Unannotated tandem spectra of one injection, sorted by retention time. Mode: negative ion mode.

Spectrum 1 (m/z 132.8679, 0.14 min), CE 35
44.9977[8]
58.8941[7]
99.9253[16]
100.9331[28]
115.9202[33]
119.0368[7]
132.8672[100]

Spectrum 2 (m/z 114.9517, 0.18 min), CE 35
41.9981[5]
47.0020[5]
68.9953[11]
97.9308[100]
114.9510[31]

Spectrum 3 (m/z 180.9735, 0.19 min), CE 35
44.9977[40]
49.0035[19]
90.9038[21]
92.9194[100]
92.9932[32]
136.9091[7]
136.9829[15]

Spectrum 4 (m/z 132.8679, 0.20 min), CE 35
41.0126[7]
44.9978[11]
55.0074[7]
58.9876[7]
59.9685[7]
74.0870[7]
87.0085[9]
99.9252[27]
100.9331[45]
115.9200[45]
132.8672[100]

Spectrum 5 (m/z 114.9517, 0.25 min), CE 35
41.9981[5]
68.9953[10]
97.9308[100]
114.9510[34]

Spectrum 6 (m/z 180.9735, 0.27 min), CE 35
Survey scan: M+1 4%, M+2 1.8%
44.9977[58]
49.0035[35]
90.9038[25]
92.9194[100]
92.9932[52]
136.9090[8]
136.9829[21]

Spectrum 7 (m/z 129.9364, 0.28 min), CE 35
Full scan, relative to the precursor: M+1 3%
40.0189[39]
41.9982[29]
44.9978[90]
61.9879[100]
62.9799[27]

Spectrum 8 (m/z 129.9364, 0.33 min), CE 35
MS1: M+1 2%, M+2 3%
40.0188[55]
41.9981[45]
44.9978[61]
52.9854[26]
61.9879[100]
86.0608[31]
88.0401[32]

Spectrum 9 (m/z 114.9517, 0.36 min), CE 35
41.9981[4]
68.9953[8]
97.9308[100]
114.9509[27]

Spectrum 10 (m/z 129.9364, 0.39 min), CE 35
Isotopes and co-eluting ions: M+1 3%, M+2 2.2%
44.9978[42]
46.9940[23]
61.9879[100]
68.9851[24]
109.9029[21]

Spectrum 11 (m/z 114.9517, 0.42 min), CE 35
44.9978[5]
68.9953[10]
97.9308[100]
114.9510[29]

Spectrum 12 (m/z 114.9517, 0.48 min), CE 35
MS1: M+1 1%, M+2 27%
68.9953[10]
97.9307[100]
114.9509[28]

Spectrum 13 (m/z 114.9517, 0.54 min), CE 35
68.9953[6]
97.9308[100]
114.9510[26]

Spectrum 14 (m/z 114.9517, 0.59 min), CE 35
44.9978[5]
68.9953[6]
97.9308[100]
114.9510[33]

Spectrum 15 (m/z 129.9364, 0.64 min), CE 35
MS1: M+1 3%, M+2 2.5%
44.9978[42]
55.0862[21]
61.9879[100]
88.0399[34]

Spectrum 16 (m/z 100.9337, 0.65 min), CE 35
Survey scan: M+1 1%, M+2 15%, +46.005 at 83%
41.0029[7]
57.0341[22]
83.9303[61]
100.9330[100]

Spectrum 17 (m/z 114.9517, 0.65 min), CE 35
44.9978[4]
68.9953[8]
97.9307[100]
114.9509[26]

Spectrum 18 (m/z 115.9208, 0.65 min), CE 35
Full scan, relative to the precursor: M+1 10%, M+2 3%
41.9981[4]
99.9252[100]
115.9200[49]

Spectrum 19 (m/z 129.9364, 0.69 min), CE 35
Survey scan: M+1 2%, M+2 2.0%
41.9775[18]
41.9982[22]
44.9978[36]
49.9624[16]
61.9879[100]

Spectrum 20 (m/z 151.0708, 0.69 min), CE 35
44.9978[7]
86.0508[39]
88.0665[100]
106.0769[76]
151.0702[9]

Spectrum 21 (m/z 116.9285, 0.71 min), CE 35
99.9252[100]
116.9279[56]

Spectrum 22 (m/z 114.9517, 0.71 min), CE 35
41.9981[5]
44.9978[4]
47.0020[6]
68.9953[10]
97.9307[100]
114.9509[30]

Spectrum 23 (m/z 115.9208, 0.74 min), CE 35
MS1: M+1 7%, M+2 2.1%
83.9304[5]
99.9252[100]
115.9201[53]

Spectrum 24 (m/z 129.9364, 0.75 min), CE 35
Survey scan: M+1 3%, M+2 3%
41.9981[21]
44.9978[34]
47.9023[15]
47.9795[14]
61.9879[100]
88.0400[23]

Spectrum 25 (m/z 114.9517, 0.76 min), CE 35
44.9978[5]
47.0020[6]
68.9953[9]
97.9307[100]
114.9510[35]

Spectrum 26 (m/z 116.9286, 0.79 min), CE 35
99.9252[100]
116.9279[58]

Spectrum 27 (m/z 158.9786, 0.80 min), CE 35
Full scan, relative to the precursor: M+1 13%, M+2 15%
44.9977[100]
58.9984[5]
68.9953[5]
74.9933[4]
86.9933[10]
102.9881[59]
130.9829[26]

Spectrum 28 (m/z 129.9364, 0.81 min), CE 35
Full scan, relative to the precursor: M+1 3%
41.9981[48]
50.8990[40]
56.0586[39]
61.9880[100]
88.0401[38]
93.0598[37]
104.1077[37]

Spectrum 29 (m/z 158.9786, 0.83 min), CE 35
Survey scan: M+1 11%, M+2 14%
44.9977[100]
73.0290[4]
88.9908[9]
104.9856[53]
132.9804[24]

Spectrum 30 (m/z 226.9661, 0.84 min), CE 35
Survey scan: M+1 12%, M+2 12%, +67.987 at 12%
44.9977[40]
58.9985[4]
70.9985[8]
74.9934[4]
86.9933[23]
91.9116[8]
92.9121[6]
93.9087[9]
102.9882[60]
114.9880[5]
130.9829[100]
158.9778[28]

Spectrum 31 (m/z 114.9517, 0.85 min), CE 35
41.9981[5]
44.9978[5]
47.0020[5]
68.9953[9]
97.9308[100]
114.9510[28]

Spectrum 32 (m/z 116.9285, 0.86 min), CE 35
99.9252[100]
116.9279[54]

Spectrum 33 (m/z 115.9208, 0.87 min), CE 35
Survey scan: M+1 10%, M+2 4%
99.9252[100]
115.9201[49]

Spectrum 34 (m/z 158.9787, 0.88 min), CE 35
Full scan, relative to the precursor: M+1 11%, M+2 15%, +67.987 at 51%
44.9977[100]
58.9984[4]
68.9953[5]
74.9933[7]
86.9933[7]
102.9881[64]
130.9829[28]

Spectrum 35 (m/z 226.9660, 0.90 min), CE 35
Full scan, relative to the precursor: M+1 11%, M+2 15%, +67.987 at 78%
44.9977[60]
58.9984[5]
70.9984[11]
86.9932[33]
102.9881[76]
114.9881[8]
130.9829[100]
158.9777[32]

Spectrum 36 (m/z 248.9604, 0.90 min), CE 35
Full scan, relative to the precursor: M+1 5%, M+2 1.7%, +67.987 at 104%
44.9977[100]
112.9849[40]

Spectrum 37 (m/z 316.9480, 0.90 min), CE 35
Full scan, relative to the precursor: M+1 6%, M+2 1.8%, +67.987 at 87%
112.9850[100]

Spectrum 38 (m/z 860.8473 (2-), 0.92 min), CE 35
112.9852[100]
180.9725[19]
248.9597[78]
316.9470[61]
384.9339[34]
452.9217[51]
520.9086[35]
588.8961[23]
656.8835[9]
724.8706[5]
792.8575[6]
860.8444[4]

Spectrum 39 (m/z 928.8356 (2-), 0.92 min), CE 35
112.9851[100]
180.9724[20]
248.9596[84]
316.9469[60]
384.9339[42]
452.9218[38]
520.9087[52]
588.8961[35]
656.8836[16]
724.8708[8]
792.8574[6]
860.8447[7]
928.8316[7]
996.8188[5]

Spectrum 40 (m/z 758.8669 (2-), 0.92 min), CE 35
112.9852[100]
180.9725[16]
248.9596[67]
316.9469[49]
384.9338[28]
452.9216[24]
520.9084[20]
588.8958[19]
656.8833[14]
724.8703[10]
792.8568[7]

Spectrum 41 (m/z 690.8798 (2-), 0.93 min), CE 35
112.9852[100]
180.9726[15]
248.9597[61]
316.9471[44]
384.9340[24]
452.9219[22]
520.9088[18]
588.8962[14]
656.8837[8]
724.8710[4]

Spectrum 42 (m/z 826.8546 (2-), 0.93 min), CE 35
112.9852[100]
180.9725[17]
248.9597[73]
316.9471[57]
384.9340[32]
452.9218[26]
520.9089[22]
588.8964[19]
656.8837[15]
724.8709[14]
792.8578[13]
860.8450[11]
928.8316[5]

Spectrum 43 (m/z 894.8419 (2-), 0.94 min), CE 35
112.9852[100]
180.9725[18]
248.9597[74]
316.9471[55]
384.9339[34]
452.9219[29]
520.9089[23]
588.8963[19]
656.8837[12]
724.8708[13]
792.8578[14]
860.8452[12]
928.8313[10]
996.8193[7]

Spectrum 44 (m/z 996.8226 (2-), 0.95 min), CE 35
112.9852[100]
180.9725[20]
248.9597[89]
316.9471[71]
384.9340[40]
452.9220[43]
520.9089[42]
588.8964[48]
656.8839[26]
724.8709[15]
792.8579[11]
928.8320[10]
996.8193[10]
1064.8059[9]

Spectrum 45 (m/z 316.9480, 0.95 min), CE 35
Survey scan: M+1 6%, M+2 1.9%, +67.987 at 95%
112.9850[100]

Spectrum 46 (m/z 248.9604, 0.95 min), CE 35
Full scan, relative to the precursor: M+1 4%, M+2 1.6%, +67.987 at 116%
44.9977[100]
112.9850[41]

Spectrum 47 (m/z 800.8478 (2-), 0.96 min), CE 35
112.9852[100]
180.9725[17]
248.9596[70]
316.9469[51]
384.9338[30]
452.9216[22]
520.9086[18]
588.8958[17]
656.8833[13]
724.8702[10]
792.8571[9]
860.8442[5]

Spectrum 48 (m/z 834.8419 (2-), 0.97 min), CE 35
112.9852[100]
180.9725[18]
248.9597[70]
316.9471[52]
384.9340[30]
452.9219[25]
520.9089[18]
588.8964[16]
656.8840[11]
724.8712[12]
792.8578[10]
860.8451[7]

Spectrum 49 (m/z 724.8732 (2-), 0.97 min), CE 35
112.9853[100]
180.9726[17]
248.9598[64]
316.9471[60]
384.9341[33]
452.9218[28]
520.9088[13]
588.8964[6]

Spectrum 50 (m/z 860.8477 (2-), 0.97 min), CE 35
112.9852[100]
180.9725[19]
248.9597[77]
316.9470[59]
384.9339[33]
452.9217[44]
520.9086[32]
588.8961[21]
656.8835[9]
724.8706[7]
792.8569[6]
860.8444[5]

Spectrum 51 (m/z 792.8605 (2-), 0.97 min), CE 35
112.9853[100]
180.9726[18]
248.9597[77]
316.9471[54]
384.9340[51]
452.9217[39]
520.9086[29]
588.8960[14]
656.8835[7]
724.8706[5]
792.8571[4]

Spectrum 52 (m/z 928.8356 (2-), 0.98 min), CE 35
112.9852[100]
180.9725[20]
248.9597[83]
316.9470[60]
384.9339[41]
452.9218[36]
520.9087[48]
588.8961[32]
656.8837[17]
724.8707[9]
792.8575[8]
860.8450[9]
928.8315[8]
996.8189[6]

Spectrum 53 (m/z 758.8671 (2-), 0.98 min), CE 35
112.9852[100]
180.9726[17]
248.9598[65]
316.9472[49]
384.9342[28]
452.9221[23]
520.9091[20]
588.8965[19]
656.8840[13]
724.8712[9]
792.8582[7]

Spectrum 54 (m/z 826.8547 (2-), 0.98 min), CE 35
112.9852[100]
180.9726[18]
248.9598[76]
316.9471[56]
384.9342[33]
452.9221[27]
520.9090[23]
588.8966[21]
656.8840[17]
724.8712[16]
792.8582[14]
860.8453[10]
928.8330[5]

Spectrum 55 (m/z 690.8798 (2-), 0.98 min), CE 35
112.9853[100]
180.9726[15]
248.9598[61]
316.9471[44]
384.9341[25]
452.9219[22]
520.9088[19]
588.8962[15]
656.8837[8]
724.8707[4]

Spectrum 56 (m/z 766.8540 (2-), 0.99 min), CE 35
112.9852[100]
180.9725[17]
248.9597[66]
316.9471[49]
384.9340[27]
452.9218[21]
520.9087[18]
588.8962[17]
656.8837[12]
724.8706[8]
792.8575[6]

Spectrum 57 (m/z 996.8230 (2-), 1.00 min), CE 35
112.9852[100]
180.9724[18]
248.9596[84]
316.9469[65]
384.9337[36]
452.9215[43]
520.9084[38]
588.8955[46]
656.8831[23]
724.8702[14]
792.8568[9]
860.8433[8]
928.8312[8]
996.8171[9]

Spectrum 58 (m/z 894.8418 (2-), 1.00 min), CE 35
112.9852[100]
180.9725[17]
248.9596[73]
316.9470[51]
384.9337[34]
452.9217[29]
520.9085[23]
588.8958[20]
656.8831[13]
724.8702[14]
792.8571[16]
860.8440[14]
928.8309[12]
996.8177[8]

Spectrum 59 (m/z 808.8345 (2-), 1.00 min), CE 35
112.9852[100]
180.9725[18]
248.9597[75]
316.9470[51]
384.9338[47]
452.9217[37]
520.9085[22]
588.8960[10]

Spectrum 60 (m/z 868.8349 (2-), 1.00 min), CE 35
104.9535[8]
112.9852[100]
180.9725[17]
240.9280[7]
248.9596[69]
316.9470[49]
384.9337[28]
452.9216[26]
520.9083[19]
588.8955[14]
656.8831[13]
724.8703[11]
792.8569[12]
860.8443[10]

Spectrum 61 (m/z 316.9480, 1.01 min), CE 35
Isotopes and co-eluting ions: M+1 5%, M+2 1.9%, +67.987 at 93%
112.9850[100]

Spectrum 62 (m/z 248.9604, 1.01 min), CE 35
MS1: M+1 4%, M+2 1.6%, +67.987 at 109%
44.9978[100]
112.9850[42]

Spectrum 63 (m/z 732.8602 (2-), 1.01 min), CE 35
102.9564[35]
104.9534[63]
112.9852[100]
180.9724[16]
238.9309[22]
240.9280[49]
248.9597[47]
306.9185[19]
308.9156[47]
316.9471[34]
376.9026[30]
384.9337[15]
444.8908[21]
512.8773[11]

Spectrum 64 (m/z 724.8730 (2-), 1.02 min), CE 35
92.9276[9]
94.9247[7]
102.9564[12]
104.9534[9]
112.9851[100]
178.3004[8]
180.9724[16]
238.9310[5]
248.9597[65]
298.8867[5]
316.9473[61]
384.9340[37]
452.9220[30]
520.9092[10]

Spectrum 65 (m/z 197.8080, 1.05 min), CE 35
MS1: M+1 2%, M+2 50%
160.8414[40]
162.8383[100]
197.8070[15]

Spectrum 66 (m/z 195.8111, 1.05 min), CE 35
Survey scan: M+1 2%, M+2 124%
160.8413[100]
195.8101[12]

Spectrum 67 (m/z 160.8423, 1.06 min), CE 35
44.9977[3]
57.0342[1]
92.9275[29]
160.8413[100]

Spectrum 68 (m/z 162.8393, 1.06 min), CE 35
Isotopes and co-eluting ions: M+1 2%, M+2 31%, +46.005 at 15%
55.0555[1]
55.0842[1]
59.9295[1]
94.9245[19]
118.9919[2]
161.1125[1]
162.8384[100]

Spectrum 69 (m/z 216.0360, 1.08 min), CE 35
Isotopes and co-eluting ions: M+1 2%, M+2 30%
54.9843[50]
54.9859[39]
84.0742[44]
85.0618[42]
86.1094[48]
125.8725[100]

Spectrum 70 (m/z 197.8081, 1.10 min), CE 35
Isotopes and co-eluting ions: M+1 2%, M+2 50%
160.8414[39]
162.8383[100]
197.8071[15]

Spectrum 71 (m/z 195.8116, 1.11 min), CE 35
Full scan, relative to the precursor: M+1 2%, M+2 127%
160.8414[100]
195.8101[13]

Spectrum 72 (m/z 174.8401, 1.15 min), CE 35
58.9665[5]
59.9427[5]
99.9252[25]
116.9279[100]
121.9392[5]
130.1248[5]
131.0818[23]
134.8799[5]
138.0529[4]
173.1537[5]
174.8389[58]

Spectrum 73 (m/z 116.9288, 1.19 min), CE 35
73.0290[6]
99.9252[100]
116.9279[53]

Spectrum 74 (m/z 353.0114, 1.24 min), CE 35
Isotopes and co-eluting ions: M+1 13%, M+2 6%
92.9276[21]
94.9245[18]
114.9511[61]
116.9279[17]
138.9510[15]
156.9615[15]
165.9618[15]
167.9775[22]
183.9725[24]
211.9673[23]
237.0355[26]
265.0302[100]
309.0203[30]
353.0099[19]

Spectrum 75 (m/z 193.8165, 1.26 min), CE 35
158.8460[100]
193.8148[12]

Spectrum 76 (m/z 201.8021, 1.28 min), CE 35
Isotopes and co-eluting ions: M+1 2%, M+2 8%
164.8353[100]
166.8324[33]
201.8011[15]

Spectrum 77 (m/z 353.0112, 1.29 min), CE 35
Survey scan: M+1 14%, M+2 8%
114.9510[55]
116.9279[10]
138.9509[14]
156.9614[17]
165.9618[14]
167.9774[16]
183.9722[30]
191.9773[11]
211.9669[26]
221.0401[11]
237.0350[34]
265.0297[100]
309.0196[31]
353.0093[19]

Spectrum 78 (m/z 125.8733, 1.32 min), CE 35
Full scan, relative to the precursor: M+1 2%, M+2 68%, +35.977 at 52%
48.0557[25]
59.0443[23]
86.9729[26]
125.8725[100]

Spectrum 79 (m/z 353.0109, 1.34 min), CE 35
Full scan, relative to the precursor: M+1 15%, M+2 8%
96.9406[10]
114.9511[46]
138.9511[14]
156.9616[17]
165.9619[15]
167.9776[19]
183.9725[24]
191.9775[10]
193.9931[11]
211.9674[24]
237.0354[34]
265.0302[100]
309.0203[34]
353.0100[21]

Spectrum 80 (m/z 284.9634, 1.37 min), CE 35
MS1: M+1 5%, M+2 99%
125.8726[100]
160.8414[15]

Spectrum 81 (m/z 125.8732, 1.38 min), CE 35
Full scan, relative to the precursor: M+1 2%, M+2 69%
41.9982[26]
42.0038[17]
49.0287[16]
82.0294[81]
82.0319[22]
102.0682[19]
125.8726[100]

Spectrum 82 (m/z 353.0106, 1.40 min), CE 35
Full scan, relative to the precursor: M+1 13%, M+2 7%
96.9406[11]
114.9511[40]
138.9511[12]
156.9615[12]
165.9620[13]
167.9776[13]
183.9726[19]
191.9776[12]
211.9674[23]
221.0406[8]
237.0356[26]
265.0303[100]
309.0207[27]
353.0102[17]

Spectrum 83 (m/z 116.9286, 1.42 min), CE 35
99.9252[100]
116.9279[58]

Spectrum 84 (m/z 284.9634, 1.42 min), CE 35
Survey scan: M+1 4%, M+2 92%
87.0082[5]
116.9280[4]
125.8725[100]
160.8414[12]

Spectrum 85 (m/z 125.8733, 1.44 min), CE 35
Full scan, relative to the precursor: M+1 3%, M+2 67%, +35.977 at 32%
41.9981[48]
57.9753[26]
75.9451[14]
82.0293[100]
100.9476[16]
125.8726[54]

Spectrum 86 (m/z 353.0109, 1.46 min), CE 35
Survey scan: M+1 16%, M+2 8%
96.9405[11]
102.9482[18]
114.9510[41]
138.9508[15]
146.9377[11]
165.9617[20]
167.0203[30]
167.9775[13]
183.9722[24]
211.9672[22]
237.0350[32]
265.0297[100]
309.0198[30]
353.0089[15]

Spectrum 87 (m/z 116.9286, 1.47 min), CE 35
74.0243[6]
99.9252[100]
116.9279[54]

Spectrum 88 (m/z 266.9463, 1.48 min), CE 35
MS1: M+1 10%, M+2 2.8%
98.9554[6]
109.9333[24]
121.9989[100]
123.0068[5]
125.9282[21]
133.9445[12]
165.0046[71]
166.0124[5]
248.9346[8]

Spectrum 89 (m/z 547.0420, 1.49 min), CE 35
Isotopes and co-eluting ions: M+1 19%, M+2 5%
167.0203[100]
357.0301[21]

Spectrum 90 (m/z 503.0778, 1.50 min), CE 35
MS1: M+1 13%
167.0202[100]

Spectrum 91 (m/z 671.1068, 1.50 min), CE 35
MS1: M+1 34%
167.0203[100]
262.9641[5]
334.9853[11]
335.0482[9]
412.9823[13]

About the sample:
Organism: Homo sapiens
Mass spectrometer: Thermo Orbitrap Fusion Lumos Tribrid
Sample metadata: clinical group: leukemia, long-term responder to CD19 CAR T therapy; treatment: CD19 CAR T cell therapy; material: bone marrow serum; method: reversed-phase negative; time: day 28 after CAR T infusion; outcome: Long-term responders
Title: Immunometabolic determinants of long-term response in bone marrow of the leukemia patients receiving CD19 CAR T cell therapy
